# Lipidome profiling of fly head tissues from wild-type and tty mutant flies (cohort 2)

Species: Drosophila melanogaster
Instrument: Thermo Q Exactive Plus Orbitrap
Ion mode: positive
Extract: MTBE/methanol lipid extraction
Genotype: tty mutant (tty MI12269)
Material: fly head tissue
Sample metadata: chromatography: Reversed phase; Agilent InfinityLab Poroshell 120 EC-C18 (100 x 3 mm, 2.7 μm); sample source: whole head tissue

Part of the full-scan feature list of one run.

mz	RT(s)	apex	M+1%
335.279	499	1.8e5	-
505.253	500	2.5e5	-
465.260	500	5.1e5	-
747.448	500	4.4e5	45
451.318	500	2.8e5	-
422.326	500	2.3e5	35
747.528	500	2.2e5	-
821.533	500	2.1e5	54
792.478	500	1.9e5	-
669.417	500	1.6e5	57
844.048	500	1.5e5	52
950.660	500	1.5e5	46
788.526	500	1.3e5	-
718.959	500	1.2e5	-
524.349	500	1.2e5	-
379.360	500	1.1e5	-
554.034	500	1.0e5	56
484.347	501	1.6e5	-
397.303	501	1.3e5	-
484.266	501	1.1e5	-
740.972	502	1.3e5	-
757.971	502	1.2e5	-
327.300	502	1.1e5	-
631.194	502	1.0e5	-
577.413	502	5.7e5	19
746.525	502	4.6e5	-
743.497	502	4.6e5	-
776.572	502	4.3e5	-
799.520	502	3.8e5	-
378.357	502	3.0e5	-
733.549	502	1.9e5	-
339.250	502	1.8e5	-
447.250	502	1.5e5	-
716.478	502	1.1e5	-
380.264	502	1.0e5	-
539.025	503	1.5e5	85
777.507	503	4.1e5	93
484.274	503	2.6e5	-
740.470	503	1.4e5	-
466.264	503	1.3e5	-
696.946	503	1.0e5	-
528.250	504	6.5e5	39
725.349	504	6.4e5	54
612.344	504	6.1e5	35
702.498	504	5.5e5	34
732.545	504	5.0e5	-
755.995	504	4.5e5	62
581.365	504	3.6e5	-
800.021	504	2.7e5	65
906.634	504	2.2e5	-
514.290	504	1.8e5	-
744.499	504	1.3e5	-
779.984	504	1.3e5	-
758.473	504	1.2e5	-
672.451	504	1.0e5	-
556.281	504	3.1e5	-
568.375	504	1.5e5	-
553.700	504	1.0e5	-
492.307	505	5.0e5	-
630.191	505	3.3e5	-
718.457	505	1.8e5	-
335.125	505	1.5e5	-
315.195	505	1.1e5	-
326.377	505	5.0e5	36
733.982	505	4.9e5	-
703.422	505	4.6e5	-
862.608	505	3.6e5	-
354.276	505	3.4e5	-
699.471	505	3.3e5	-
314.238	505	2.7e5	-
420.295	505	2.2e5	-
689.522	505	2.1e5	-
712.470	505	1.9e5	-
582.368	505	1.5e5	-
707.454	505	1.3e5	-
422.235	505	1.2e5	-
762.985	505	1.0e5	-
626.394	505	1.0e5	-
400.253	506	6.6e5	-
641.266	506	5.9e5	-
755.493	506	4.8e5	59
734.484	506	2.1e5	-
390.238	506	2.0e5	-
513.230	506	1.5e5	-
747.478	506	1.4e5	-
628.426	506	1.2e5	-
524.684	506	1.2e5	-
659.396	506	3.7e5	-
309.282	506	2.0e5	-
718.958	506	1.0e5	-
688.519	507	5.6e5	-
537.339	507	4.5e5	-
487.358	507	3.3e5	-
673.448	507	2.5e5	37
765.399	507	2.1e5	-
386.211	507	2.0e5	-
621.290	507	1.7e5	-
697.318	507	1.6e5	-
781.446	507	1.5e5	-
893.419	507	1.4e5	-
663.428	507	1.4e5	-
608.392	507	1.3e5	-
735.958	507	1.3e5	-
440.321	507	1.3e5	-
563.174	507	1.1e5	-
557.285	507	1.0e5	-
654.441	507	6.6e5	-
733.481	507	6.1e5	-
487.188	507	5.3e5	21
466.210	507	4.9e5	-
696.444	507	1.9e5	-
762.483	507	1.5e5	-
674.431	507	1.4e5	-
561.281	507	1.2e5	-
509.674	507	1.2e5	-
459.189	507	1.2e5	-
455.216	508	1.7e5	-
741.474	508	1.2e5	-
621.323	508	1.0e5	-
500.370	508	8.7e5	-
620.287	508	7.5e5	-
689.454	508	7.0e5	30
658.472	508	6.5e5	-
464.348	508	4.4e5	-
629.422	508	4.1e5	50
645.496	508	2.2e5	-
317.114	508	2.2e5	-
313.143	508	2.1e5	-
863.611	508	2.1e5	-
418.308	508	1.8e5	-
481.180	508	1.5e5	-
481.171	508	1.3e5	-
652.418	508	1.3e5	-
434.238	508	1.3e5	-
415.224	508	1.2e5	-
747.979	508	1.2e5	-
769.490	508	1.1e5	-
711.467	509	7.5e5	58
421.232	509	5.1e5	-
435.314	509	4.4e5	-
367.266	509	3.0e5	-
655.444	509	2.7e5	-
368.292	509	2.3e5	-
371.326	509	2.1e5	-
778.510	509	1.8e5	-
651.222	509	1.6e5	-
584.399	509	1.4e5	-
420.308	509	1.2e5	-
576.201	509	2.6e5	-
471.271	509	1.8e5	-
660.400	509	1.4e5	-
736.460	509	1.2e5	-
818.582	510	5.5e5	-
610.415	510	4.4e5	-
615.370	510	3.0e5	-
501.374	510	2.8e5	-
615.450	510	2.4e5	-
746.426	510	2.2e5	-
759.391	510	2.0e5	-
659.476	510	1.8e5	-
494.316	510	1.5e5	-
1118.576	510	1.0e5	-
691.932	510	1.8e5	83
642.270	510	1.7e5	-
662.358	510	1.7e5	-
630.405	510	1.6e5	83
481.311	510	1.4e5	-
703.452	510	1.3e5	62
305.159	510	1.2e5	-
534.390	510	1.1e5	-
440.823	511	1.1e5	-
560.228	511	5.0e5	26
431.216	511	2.6e5	-
483.418	511	1.8e5	-
704.426	511	1.7e5	-
411.093	511	1.4e5	-
652.920	511	1.4e5	65
352.247	511	1.3e5	-
713.945	511	1.3e5	117
373.234	511	1.2e5	-
725.465	511	1.1e5	-
598.183	511	1.0e5	-
566.246	512	8.5e5	30
614.446	512	7.1e5	-
600.467	512	6.4e5	33
644.493	512	6.1e5	-
493.312	512	6.0e5	-
450.261	512	5.8e5	-
667.441	512	5.6e5	71
661.355	512	4.7e5	-
480.308	512	4.6e5	-
380.279	512	4.1e5	-
645.930	512	4.1e5	-
615.332	512	3.7e5	-
392.263	512	3.1e5	-
819.585	512	3.0e5	-
393.308	512	2.3e5	-
566.389	512	2.3e5	-
324.216	512	2.1e5	-
504.271	512	2.1e5	-
502.289	512	2.0e5	-
738.462	512	2.0e5	39
669.919	512	1.6e5	59
536.297	512	1.6e5	-
383.144	512	1.5e5	-
360.289	512	1.5e5	-
619.401	512	1.3e5	-
582.210	512	1.3e5	-
616.373	512	1.2e5	-
538.342	512	1.1e5	-
389.111	512	2.0e5	-
1043.555	512	1.7e5	-
560.238	512	1.4e5	-
512.379	512	1.3e5	-
433.234	513	4.6e5	-
689.956	513	4.0e5	-
526.313	513	2.9e5	-
635.248	513	2.0e5	-
589.355	513	1.4e5	-
553.250	513	1.3e5	-
570.420	513	8.1e5	32
531.268	513	4.8e5	25
330.336	513	4.7e5	27
575.375	513	2.5e5	-
540.373	513	2.5e5	-
545.329	513	1.9e5	30
624.418	513	1.1e5	-
647.906	513	1.0e5	-
438.261	514	2.1e5	-
588.227	514	2.1e5	-
611.418	514	1.3e5	-
365.208	514	1.2e5	-
339.157	514	4.7e5	21
344.225	514	1.8e5	-
496.347	514	1.7e5	-
639.223	514	1.3e5	-
491.276	515	7.4e5	27
510.290	515	5.4e5	-
775.559	515	4.4e5	-
645.428	515	4.4e5	-
449.286	515	3.7e5	-
387.328	515	2.1e5	-
473.265	515	1.9e5	-
451.264	515	1.3e5	-
1044.559	515	1.1e5	-
444.331	516	7.8e5	29
623.917	516	3.1e5	-
601.402	516	3.0e5	56
447.914	516	1.1e5	-
319.223	516	2.3e5	-
349.180	516	1.6e5	-
637.412	516	1.2e5	-
332.315	516	1.1e5	-
556.441	517	6.7e5	28
571.344	517	2.1e5	-
501.302	517	1.8e5	-
646.431	517	1.4e5	-
321.203	517	1.3e5	-
634.268	517	1.2e5	-
438.357	517	1.2e5	-
735.485	517	1.0e5	-
335.257	517	3.8e5	-
429.281	517	1.8e5	-
421.160	517	1.3e5	-
469.402	517	1.2e5	-
506.263	518	2.7e5	-
419.274	518	2.3e5	-
450.290	518	1.1e5	-
391.223	519	3.7e5	-
623.415	519	3.1e5	-
420.270	519	1.1e5	-
452.321	519	2.3e5	25
470.224	519	1.8e5	-
596.288	520	1.8e5	-
650.137	520	1.1e5	-
557.877	520	1.0e5	-
405.260	520	3.6e5	36
531.349	520	3.5e5	25
341.352	520	3.0e5	-
457.276	520	2.7e5	31
579.389	520	1.8e5	75
691.459	520	1.7e5	-
527.317	520	1.6e5	-
510.282	520	1.6e5	-
353.150	520	1.0e5	-
521.332	521	1.4e5	-
468.352	521	1.3e5	-
512.415	521	6.0e5	-
556.295	521	3.6e5	-
385.255	521	2.0e5	-
400.305	522	3.9e5	31
483.371	522	3.1e5	-
557.376	522	1.4e5	-
616.291	522	1.1e5	-
392.339	522	2.6e5	-
556.279	523	3.8e5	35
570.384	523	1.5e5	48
520.329	524	7.2e5	-
595.284	524	5.5e5	-
487.323	524	5.4e5	-
513.418	524	1.7e5	-
644.482	524	1.7e5	-
408.250	524	1.7e5	-
424.326	524	1.1e5	-
313.177	524	7.6e5	22
327.336	524	5.5e5	-
341.229	524	2.0e5	-
446.324	524	1.7e5	-
408.295	524	1.3e5	-
344.328	524	1.0e5	-
392.841	525	1.4e5	-
310.206	525	1.1e5	-
413.250	525	3.0e5	-
673.344	525	1.9e5	-
322.294	525	1.4e5	-
877.529	525	1.1e5	-
402.357	526	5.6e5	-
468.389	526	4.5e5	-
574.306	526	3.7e5	27
500.265	526	3.5e5	-
356.246	526	3.2e5	24
574.244	526	2.7e5	-
514.223	526	2.3e5	-
647.433	526	2.3e5	-
394.328	526	1.8e5	-
473.344	526	1.4e5	-
634.451	526	1.3e5	-
327.250	526	1.3e5	-
902.533	526	1.2e5	-
677.296	526	2.8e5	-
356.279	526	2.4e5	29
973.526	526	1.6e5	-
328.340	526	1.2e5	-
520.240	527	8.6e5	29
548.370	527	1.7e5	66
602.243	527	1.7e5	-
596.226	527	1.5e5	-
680.311	527	1.2e5	-
496.284	527	1.0e5	-
951.546	527	7.8e5	45
372.346	527	5.5e5	26
672.341	527	4.5e5	-
514.232	527	4.2e5	22
486.291	527	2.3e5	-
469.392	527	1.8e5	-
518.273	527	1.5e5	-
901.530	527	1.5e5	-
513.297	527	1.3e5	-
391.833	527	1.2e5	-
580.248	527	1.0e5	-
592.291	528	5.2e5	-
360.362	528	3.7e5	40
992.578	528	2.8e5	-
969.593	528	2.5e5	64
414.357	528	1.9e5	-
403.360	528	1.6e5	-
506.323	528	1.6e5	-
664.429	528	1.6e5	-
512.259	528	1.4e5	-
379.206	528	1.3e5	-
614.273	528	1.3e5	-
577.396	528	1.1e5	-
577.316	528	1.0e5	-
458.265	528	2.4e5	45
558.267	528	2.2e5	35
457.232	529	6.1e5	-
479.214	529	1.3e5	-
499.285	530	5.3e5	-
576.313	530	2.3e5	-
526.358	530	2.2e5	60
369.224	530	2.2e5	31
603.407	530	2.1e5	-
530.195	530	1.7e5	-
418.243	530	1.6e5	-
312.253	530	6.4e5	-
507.268	530	2.1e5	41
591.886	530	1.6e5	-
337.321	530	1.6e5	-
601.283	530	1.5e5	-
534.286	530	1.5e5	-
643.282	531	1.5e5	-
566.912	531	1.0e5	-
497.332	531	5.2e5	-
467.277	531	4.1e5	-
424.362	531	3.6e5	26
357.355	531	2.0e5	-
449.266	531	2.0e5	-
608.263	531	1.6e5	-
418.306	531	1.2e5	-
358.241	531	1.1e5	-
397.219	531	1.1e5	-
576.377	532	2.0e5	-
439.317	532	1.9e5	-
1010.624	532	1.9e5	-
429.318	532	1.6e5	-
424.326	532	1.4e5	-
540.446	532	1.3e5	-
617.348	532	1.2e5	-
504.344	532	2.2e5	54
987.639	532	1.5e5	-
